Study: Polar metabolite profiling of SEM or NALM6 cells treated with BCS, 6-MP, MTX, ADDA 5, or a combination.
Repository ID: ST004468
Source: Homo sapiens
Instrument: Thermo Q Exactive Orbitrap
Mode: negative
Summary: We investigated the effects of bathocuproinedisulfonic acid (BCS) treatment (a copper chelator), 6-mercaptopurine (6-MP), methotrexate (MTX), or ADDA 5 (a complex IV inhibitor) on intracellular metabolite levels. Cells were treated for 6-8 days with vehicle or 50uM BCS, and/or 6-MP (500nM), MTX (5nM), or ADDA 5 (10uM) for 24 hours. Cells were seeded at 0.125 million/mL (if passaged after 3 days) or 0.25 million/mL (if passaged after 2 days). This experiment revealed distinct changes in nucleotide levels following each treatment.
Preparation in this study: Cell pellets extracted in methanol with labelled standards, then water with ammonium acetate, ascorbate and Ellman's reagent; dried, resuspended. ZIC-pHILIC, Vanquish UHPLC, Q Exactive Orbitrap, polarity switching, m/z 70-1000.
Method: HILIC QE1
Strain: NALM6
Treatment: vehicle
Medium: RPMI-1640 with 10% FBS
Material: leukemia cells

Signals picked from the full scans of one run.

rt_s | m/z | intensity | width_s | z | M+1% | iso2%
526 | 489.076 | 4.4e5 | 6 | - | - | -
526 | 247.094 | 4.4e5 | 4 | - | - | -
526 | 412.065 | 4.3e5 | 6 | - | - | -
526 | 189.052 | 4.3e5 | 10 | - | - | -
536 | 367.052 | 6.9e6 | 4 | - | - | -
536 | 475.067 | 6.4e6 | 3 | 1 | 16 | -
536 | 257.982 | 5.9e6 | 3 | 1 | 13 | 20
536 | 89.025 | 5.4e6 | 13 | - | - | -
536 | 105.019 | 5.3e6 | 6 | - | - | -
536 | 106.996 | 4.2e6 | 6 | - | - | -
536 | 381.982 | 4.2e6 | 3 | 1 | 15 | 7
536 | 390.037 | 4.0e6 | 3 | - | - | -
536 | 110.025 | 3.3e6 | 11 | - | - | -
536 | 277.057 | 3.0e6 | 3 | - | - | -
536 | 154.015 | 2.9e6 | 5 | - | - | -
536 | 274.057 | 2.8e6 | 3 | 1 | 15 | -
536 | 248.969 | 2.4e6 | 3 | 1 | 13 | 10
536 | 385.063 | 2.2e6 | 4 | 1 | 13 | 1
536 | 275.041 | 2.1e6 | 3 | 1 | 14 | -
536 | 126.020 | 2.0e6 | 10 | - | - | -
536 | 88.988 | 1.9e6 | 27 | - | - | -
536 | 291.084 | 1.8e6 | 3 | - | - | -
536 | 458.041 | 1.7e6 | 3 | 1 | 13 | -
536 | 305.052 | 1.7e6 | 3 | - | - | -
536 | 531.987 | 1.7e6 | 3 | 1 | 15 | -
536 | 335.017 | 1.7e6 | 3 | - | - | -
536 | 88.004 | 1.7e6 | 10 | - | - | -
536 | 320.063 | 1.7e6 | 3 | - | - | -
536 | 425.004 | 1.6e6 | 3 | - | - | -
536 | 413.067 | 1.5e6 | 3 | 1 | 18 | -
536 | 136.040 | 1.4e6 | 10 | - | - | -
536 | 309.019 | 1.3e6 | 3 | 1 | 18 | -
536 | 146.018 | 1.3e6 | 10 | - | - | -
536 | 319.031 | 1.3e6 | 3 | - | - | -
536 | 302.052 | 1.3e6 | 3 | 1 | 13 | -
536 | 144.030 | 1.2e6 | 8 | - | - | -
536 | 122.025 | 1.1e6 | 11 | - | - | -
536 | 363.038 | 1.1e6 | 3 | - | - | -
536 | 409.099 | 1.1e6 | 3 | 1 | 15 | -
536 | 382.966 | 1.1e6 | 4 | - | - | -
536 | 321.047 | 1.1e6 | 3 | - | - | -
536 | 249.062 | 1.1e6 | 3 | - | - | -
536 | 248.078 | 1.0e6 | 3 | - | - | -
536 | 261.073 | 1.0e6 | 3 | - | - | -
536 | 140.035 | 9.7e5 | 6 | - | - | -
536 | 323.063 | 9.7e5 | 3 | - | - | -
536 | 213.002 | 9.4e5 | 5 | - | - | -
536 | 563.950 | 9.1e5 | 4 | - | - | -
536 | 405.029 | 8.4e5 | 4 | 1 | 36 | -
536 | 255.233 | 8.1e5 | 6 | 1 | 24 | -
536 | 276.988 | 8.0e5 | 4 | - | - | -
536 | 365.084 | 7.9e5 | 3 | 1 | 22 | -
536 | 335.063 | 7.8e5 | 3 | - | - | -
536 | 294.084 | 7.7e5 | 4 | 1 | 3 | -
536 | 141.019 | 7.5e5 | 8 | - | - | -
536 | 364.992 | 7.3e5 | 4 | 1 | 30 | -
536 | 265.057 | 7.3e5 | 3 | - | - | -
536 | 267.072 | 7.3e5 | 3 | - | - | -
536 | 366.068 | 7.1e5 | 4 | - | - | -
536 | 245.972 | 6.9e5 | 4 | - | - | -
536 | 364.070 | 6.8e5 | 4 | - | - | -
536 | 426.939 | 6.7e5 | 3 | - | - | -
536 | 276.073 | 6.7e5 | 4 | - | - | -
536 | 290.991 | 6.7e5 | 3 | - | - | -
536 | 295.970 | 6.6e5 | 3 | - | - | -
536 | 160.040 | 6.5e5 | 8 | - | - | -
536 | 98.025 | 6.5e5 | 8 | - | - | -
536 | 350.976 | 6.4e5 | 4 | - | - | -
536 | 168.013 | 6.2e5 | 6 | - | - | -
536 | 335.043 | 6.1e5 | 4 | - | - | -
536 | 133.034 | 6.1e5 | 5 | - | - | -
536 | 534.960 | 6.0e5 | 3 | 1 | 28 | -
536 | 379.033 | 5.9e5 | 3 | - | - | -
536 | 124.040 | 5.8e5 | 5 | - | - | -
536 | 426.955 | 5.8e5 | 4 | - | - | -
536 | 291.019 | 5.8e5 | 4 | - | - | -
536 | 566.113 | 5.8e5 | 4 | - | - | -
536 | 168.984 | 5.8e5 | 6 | - | - | -
536 | 172.025 | 5.7e5 | 8 | - | - | -
536 | 586.993 | 5.7e5 | 4 | 1 | 29 | -
536 | 292.068 | 5.7e5 | 3 | - | - | -
536 | 229.977 | 5.5e5 | 4 | - | - | -
536 | 294.994 | 5.4e5 | 4 | - | - | -
536 | 198.004 | 5.3e5 | 6 | - | - | -
536 | 369.004 | 5.2e5 | 3 | - | - | -
536 | 189.052 | 5.2e5 | 8 | - | - | -
536 | 331.072 | 5.1e5 | 3 | - | - | -
536 | 200.998 | 5.0e5 | 8 | - | - | -
536 | 293.176 | 5.0e5 | 3 | 1 | 34 | -
536 | 247.046 | 4.9e5 | 3 | - | - | -
536 | 457.057 | 4.8e5 | 3 | - | - | -
536 | 393.049 | 4.8e5 | 4 | - | - | -
536 | 377.018 | 4.7e5 | 4 | - | - | -
536 | 263.041 | 4.7e5 | 4 | - | - | -
536 | 333.027 | 4.6e5 | 4 | - | - | -
536 | 217.016 | 4.5e5 | 11 | - | - | -
536 | 319.078 | 4.4e5 | 3 | - | - | -
536 | 185.987 | 4.4e5 | 8 | - | - | -
536 | 260.993 | 4.3e5 | 4 | - | - | -
536 | 336.106 | 4.2e5 | 3 | - | - | -
536 | 332.063 | 4.2e5 | 4 | - | - | -
536 | 154.051 | 4.2e5 | 5 | - | - | -
536 | 368.009 | 4.2e5 | 4 | - | - | -
536 | 193.035 | 4.1e5 | 10 | - | - | -
536 | 230.067 | 4.1e5 | 4 | - | - | -
536 | 127.999 | 4.0e5 | 8 | - | - | -
536 | 607.940 | 3.9e5 | 4 | - | - | -
539 | 174.017 | 2.5e6 | 6 | - | - | -
539 | 144.007 | 5.7e5 | 5 | - | - | -
541 | 117.019 | 4.1e6 | 6 | - | - | -
541 | 119.035 | 3.1e6 | 10 | - | - | -
541 | 103.004 | 7.2e5 | 8 | - | - | -
541 | 152.981 | 6.5e5 | 8 | - | - | -
541 | 218.031 | 4.8e5 | 5 | - | - | -
542 | 313.045 | 4.2e5 | 5 | - | - | -
542 | 419.069 | 4.0e6 | 4 | - | - | -
542 | 337.042 | 1.1e6 | 5 | - | - | -
550 | 390.037 | 6.3e6 | 4 | - | - | -
550 | 426.058 | 4.3e6 | 5 | - | - | -
550 | 306.986 | 3.1e6 | 5 | - | - | -
550 | 302.534 | 3.0e6 | 6 | 2 | 38 | -
550 | 426.023 | 2.5e6 | 7 | 1 | 9 | 10
550 | 423.040 | 1.6e6 | 4 | - | - | -
550 | 106.996 | 1.6e6 | 5 | - | - | -
550 | 425.004 | 1.6e6 | 5 | 1 | 21 | -
550 | 396.960 | 1.4e6 | 5 | - | - | -
550 | 343.029 | 1.3e6 | 4 | - | - | -
550 | 341.073 | 1.3e6 | 5 | 1 | 11 | -
550 | 405.029 | 1.2e6 | 4 | 1 | 39 | -
550 | 599.021 | 1.2e6 | 4 | - | - | -
550 | 441.051 | 1.1e6 | 3 | 1 | 19 | -
550 | 281.028 | 1.0e6 | 4 | - | - | -
550 | 339.057 | 1.0e6 | 7 | - | - | -
550 | 302.052 | 9.6e5 | 4 | - | - | -
550 | 617.031 | 8.9e5 | 3 | 1 | 30 | -
550 | 613.141 | 8.0e5 | 4 | 1 | 37 | -
550 | 566.114 | 7.9e5 | 4 | - | - | -
550 | 274.057 | 7.7e5 | 5 | - | - | -
550 | 361.039 | 7.6e5 | 4 | - | - | -
550 | 361.018 | 6.8e5 | 5 | - | - | -
550 | 251.018 | 6.3e5 | 4 | - | - | -
550 | 365.053 | 6.1e5 | 6 | - | - | -
550 | 259.985 | 6.1e5 | 6 | - | - | -
550 | 502.981 | 5.9e5 | 10 | 1 | 27 | -
550 | 253.050 | 5.8e5 | 4 | - | - | -
550 | 347.043 | 5.6e5 | 4 | - | - | -
550 | 363.038 | 5.4e5 | 5 | - | - | -
550 | 291.084 | 5.3e5 | 6 | - | - | -
550 | 586.993 | 5.3e5 | 6 | - | - | -
550 | 584.124 | 5.2e5 | 5 | 1 | 32 | -
550 | 520.992 | 5.1e5 | 10 | - | - | -
550 | 583.061 | 5.1e5 | 4 | - | - | -
550 | 283.265 | 5.0e5 | 5 | - | - | -
550 | 601.071 | 4.4e5 | 14 | - | - | -
550 | 335.062 | 4.3e5 | 4 | - | - | -
550 | 317.050 | 4.2e5 | 5 | - | - | -
550 | 421.074 | 4.0e5 | 12 | - | - | -
550 | 303.055 | 3.9e5 | 5 | - | - | -
554 | 117.019 | 3.5e6 | 8 | - | - | -
554 | 105.019 | 2.2e6 | 8 | - | - | -
555 | 115.004 | 5.8e6 | 8 | - | - | -
555 | 146.022 | 4.0e6 | 6 | - | - | -
555 | 144.007 | 2.4e6 | 6 | - | - | -
555 | 443.014 | 1.2e6 | 5 | - | - | -
555 | 461.025 | 4.7e5 | 4 | - | - | -
557 | 89.025 | 5.8e6 | 6 | - | - | -
557 | 119.035 | 2.6e6 | 6 | - | - | -
557 | 190.036 | 2.3e6 | 6 | - | - | -
557 | 142.999 | 2.2e6 | 13 | - | - | -
557 | 182.010 | 2.1e6 | 15 | - | - | -
557 | 146.046 | 1.9e6 | 6 | - | - | -
557 | 367.052 | 1.8e6 | 5 | - | - | -
557 | 257.982 | 1.8e6 | 9 | - | - | -
557 | 213.982 | 1.6e6 | 13 | - | - | -
557 | 279.940 | 1.3e6 | 10 | - | - | -
557 | 126.020 | 1.3e6 | 6 | - | - | -
557 | 382.063 | 1.3e6 | 6 | - | - | -
557 | 320.063 | 1.3e6 | 6 | - | - | -
557 | 88.004 | 1.3e6 | 6 | - | - | -
557 | 183.007 | 1.2e6 | 6 | - | - | -
557 | 366.068 | 1.2e6 | 9 | - | - | -
557 | 193.035 | 1.1e6 | 6 | - | - | -
557 | 207.051 | 1.1e6 | 6 | - | - | -
557 | 338.074 | 1.1e6 | 6 | - | - | -
557 | 112.988 | 1.1e6 | 6 | - | - | -
557 | 103.004 | 1.0e6 | 6 | - | - | -
557 | 277.057 | 8.5e5 | 10 | - | - | -
557 | 116.035 | 7.6e5 | 6 | - | - | -
557 | 157.014 | 7.2e5 | 6 | - | - | -
557 | 98.025 | 7.2e5 | 6 | - | - | -
557 | 129.030 | 7.2e5 | 6 | - | - | -
557 | 172.025 | 6.9e5 | 6 | - | - | -
557 | 86.025 | 6.7e5 | 6 | - | - | -
557 | 321.047 | 5.9e5 | 8 | - | - | -
557 | 166.015 | 5.7e5 | 6 | - | - | -
557 | 153.031 | 4.9e5 | 6 | - | - | -
557 | 177.030 | 4.9e5 | 6 | - | - | -
557 | 276.073 | 4.9e5 | 8 | - | - | -
557 | 144.030 | 4.7e5 | 8 | - | - | -
557 | 109.041 | 4.7e5 | 11 | - | - | -
